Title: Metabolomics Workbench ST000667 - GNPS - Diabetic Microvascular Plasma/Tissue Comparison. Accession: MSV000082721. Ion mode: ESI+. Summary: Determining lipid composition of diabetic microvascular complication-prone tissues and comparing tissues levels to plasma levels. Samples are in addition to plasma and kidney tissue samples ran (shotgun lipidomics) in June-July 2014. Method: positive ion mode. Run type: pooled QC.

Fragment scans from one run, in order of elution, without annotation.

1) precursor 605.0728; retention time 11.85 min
strong (>30%): 217.018 411.046
medium (5-30%): 605.073

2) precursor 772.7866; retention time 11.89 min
strong (>30%): 475.520 755.758 772.786
medium (5-30%): 492.547
weak (<5%): 279.232 298.273 517.495 571.613 643.632

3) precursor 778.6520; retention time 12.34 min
strong (>30%): 743.618 778.654
medium (5-30%): 221.047 237.043 369.350 473.329 491.337 725.608 761.627
weak (<5%): 239.058 461.293 479.303 489.323 731.575

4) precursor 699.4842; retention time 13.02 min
strong (>30%): 699.487
medium (5-30%): 579.530 601.512 639.156 657.169
weak (<5%): 120.967 429.233 522.136 595.161 638.975

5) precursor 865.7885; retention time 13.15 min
strong (>30%): 805.592 865.790
medium (5-30%): 59.063 787.580
weak (<5%): 780.538 783.560 783.595 807.552

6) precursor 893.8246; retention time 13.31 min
strong (>30%): 858.704 893.821
medium (5-30%): 59.063 576.378 699.491 828.661 846.664 876.712
weak (<5%): 323.100 324.097 575.372 579.536 592.377 594.390 601.507 816.626 833.621 833.830

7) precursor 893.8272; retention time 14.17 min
strong (>30%): 858.706 893.823
medium (5-30%): 59.063 576.377 828.657 846.671 876.710
weak (<5%): 323.098 324.099 339.089 575.379 594.397 699.489 816.639 876.760

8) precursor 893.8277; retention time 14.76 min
strong (>30%): 893.820
medium (5-30%): 59.063 699.490 828.663 846.669 858.705 876.713
weak (<5%): 323.097 324.100 575.375 576.376 594.401 816.603 816.627 816.655 833.630

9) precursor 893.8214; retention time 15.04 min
strong (>30%): 893.822
medium (5-30%): 59.063 576.379 828.658 846.669 858.707 876.710
weak (<5%): 195.032 323.099 575.372 592.370 594.391 601.522 699.479 816.628 816.660 833.635

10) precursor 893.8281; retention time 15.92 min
strong (>30%): 893.821
medium (5-30%): 59.063 828.651 846.672 858.705 876.722
weak (<5%): 323.097 324.096 575.380 576.377 592.376 601.514 699.483 816.627 818.626

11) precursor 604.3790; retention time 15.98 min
strong (>30%): 263.163 604.381
medium (5-30%): 177.127 207.101 475.231 531.290
weak (<5%): 87.046 163.076 215.124 217.019 219.137 228.982 259.066 441.319 441.989 517.966 543.950 544.167

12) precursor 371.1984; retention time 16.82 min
strong (>30%): 116.968 195.036
medium (5-30%): 59.063 268.950 310.997 329.006 353.042 371.195
weak (<5%): 129.056 134.979 184.857 232.983 288.989 293.001

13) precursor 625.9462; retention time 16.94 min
strong (>30%): 195.034 237.082 431.113
medium (5-30%): 59.062 128.952 238.085 565.837
weak (<5%): 116.965

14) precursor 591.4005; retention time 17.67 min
strong (>30%): 448.991 472.956 530.994 533.348 591.396
medium (5-30%): 59.063 217.018 239.001 344.984 397.091 426.918 427.006 470.980 531.167
weak (<5%): 262.975 404.953 486.965 487.037

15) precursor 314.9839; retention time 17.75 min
strong (>30%): 120.982 154.853 184.978 196.900 212.905 274.968 284.963
medium (5-30%): 62.984 128.953 138.993 148.988 170.849 227.023 232.991 254.953 254.973 256.954 266.954

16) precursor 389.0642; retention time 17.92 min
strong (>30%): 116.969 195.036
medium (5-30%): 371.053 389.064
weak (<5%): 134.979

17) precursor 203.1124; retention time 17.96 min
strong (>30%): 82.999 101.009 143.056
medium (5-30%): 111.006 119.020 143.019 161.030 161.066 161.968 203.111
weak (<5%): 128.954 173.109

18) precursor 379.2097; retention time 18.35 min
strong (>30%): 214.954
medium (5-30%): 149.024 154.932 172.944 196.942 232.965 256.964 257.001 258.941 258.964 274.978 275.012 276.963 298.952 318.943 319.001
weak (<5%): 216.951 293.023

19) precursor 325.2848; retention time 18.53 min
strong (>30%): 208.170 325.283
medium (5-30%): 180.174 220.970 226.179 308.259
weak (<5%): 59.064 100.112 116.967 163.148 177.008 195.037 204.964 221.018 264.975 274.969 284.963 297.983

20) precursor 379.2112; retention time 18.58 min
strong (>30%): 214.954 258.953
medium (5-30%): 149.024 154.933 172.943 196.943 232.965 256.965 256.998 274.977 275.011 276.964 298.953 318.958 319.002
weak (<5%): 216.949 337.010

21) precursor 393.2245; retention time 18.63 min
strong (>30%): 149.023 332.930 374.935
medium (5-30%): 59.064 113.132 116.970 195.037 216.949 256.961 271.941 272.945 272.965 292.948 310.979 325.279 332.963 332.987 374.974
